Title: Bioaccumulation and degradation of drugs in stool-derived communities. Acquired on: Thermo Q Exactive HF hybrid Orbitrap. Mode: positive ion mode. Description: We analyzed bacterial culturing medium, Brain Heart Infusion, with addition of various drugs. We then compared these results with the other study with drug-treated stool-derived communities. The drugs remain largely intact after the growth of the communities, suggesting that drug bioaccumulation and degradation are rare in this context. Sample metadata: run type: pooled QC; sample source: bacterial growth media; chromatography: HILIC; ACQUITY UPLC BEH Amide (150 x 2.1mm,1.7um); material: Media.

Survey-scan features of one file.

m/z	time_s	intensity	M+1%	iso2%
184.1161	79	4.8e5	-	-
170.1540	79	4.3e5	-	-
218.9038	80	4.0e5	-	-
251.1028	81	6.7e5	-	-
167.1180	81	4.1e6	11	-
183.1129	81	3.9e6	-	-
159.0917	81	4.0e5	-	-
143.0816	81	3.4e5	-	-
180.0880	81	4.9e5	-	-
364.1853	81	3.1e5	-	-
127.1231	82	1.4e6	8	-
197.0922	82	7.9e5	-	-
288.1959	82	4.8e5	-	-
249.0841	82	4.3e5	-	-
253.1912	82	3.4e5	-	-
74.0969	82	4.7e6	-	-
252.1093	82	3.4e6	12	-
201.1024	82	1.6e6	-	-
125.1075	82	6.8e5	-	-
268.1450	82	3.2e5	-	-
161.0922	83	2.2e6	7	-
322.0486	83	1.5e6	13	7
201.1234	83	1.2e6	-	-
190.1075	83	1.0e6	-	-
115.0868	83	6.0e5	-	-
507.1174	83	6.0e5	-	-
169.1336	83	5.8e5	-	-
172.0969	83	5.1e5	-	-
184.0970	83	4.5e5	-	-
257.1134	83	4.4e5	-	-
427.2554	83	4.7e6	20	-
60.0450	83	2.7e6	-	-
293.1398	83	1.1e6	22	-
136.0619	83	7.9e5	-	-
397.2448	83	6.4e5	-	-
88.1125	83	2.8e6	-	-
449.2374	83	5.4e5	27	-
255.1341	83	3.1e5	-	-
72.0813	84	1.7e6	-	-
492.1179	84	8.3e5	-	-
537.5357	84	4.4e5	-	-
84.0448	84	3.6e5	-	-
194.1541	84	1.9e6	13	-
435.2215	84	8.2e5	25	-
273.1598	84	3.6e5	-	-
250.0590	84	3.4e5	-	-
127.0612	84	3.3e5	-	-
193.1336	85	7.4e5	-	-
118.0654	85	1.7e6	-	-
316.1293	85	1.3e6	18	-
80.0250	85	7.8e5	-	-
142.0976	85	6.9e5	-	-
150.0914	85	5.4e5	-	-
164.1515	85	3.7e5	-	-
234.0850	85	3.8e6	10	3
413.2396	85	1.3e6	19	-
299.0326	85	4.4e5	-	-
107.0858	85	4.2e5	-	-
232.1191	85	3.7e5	-	-
246.1126	86	8.5e5	-	-
390.2025	86	3.8e5	-	-
195.0765	86	3.7e6	11	-
430.2666	86	4.5e5	-	-
353.0543	86	3.9e5	-	-
163.1482	87	2.9e6	-	-
128.0820	87	2.4e6	-	-
213.1003	87	5.3e5	-	-
240.0844	87	3.2e5	-	-
200.0918	87	1.1e6	-	-
110.0352	87	7.6e5	-	-
127.0616	87	6.7e5	-	-
128.0455	87	3.4e5	-	-
218.1024	88	3.2e6	-	-
312.0278	88	1.3e6	-	-
248.1028	88	9.8e5	15	-
215.1024	88	1.2e6	-	-
222.0874	88	4.0e5	-	-
225.1598	88	1.0e6	-	-
384.3473	88	6.4e5	-	-
395.1597	88	5.0e5	-	-
307.1501	88	3.5e5	-	-
335.0980	88	3.3e5	-	-
206.0458	89	1.4e6	-	-
90.0554	90	2.0e6	-	-
312.1343	90	1.7e6	14	-
222.0199	90	4.2e5	-	-
178.0975	90	1.1e6	-	-
127.0391	90	9.1e5	-	-
572.3079	90	5.4e5	-	-
287.1754	90	3.1e5	-	-
181.0608	90	1.0e6	-	-
61.0402	91	1.9e6	-	-
104.1073	91	2.4e6	8	-
218.0847	91	7.3e5	-	-
111.0556	92	1.6e6	-	-
118.1229	92	1.2e6	-	-
142.1227	92	1.0e6	-	-
229.1223	92	8.9e5	-	-
198.0874	92	6.3e5	-	-
183.0765	92	4.5e5	-	-
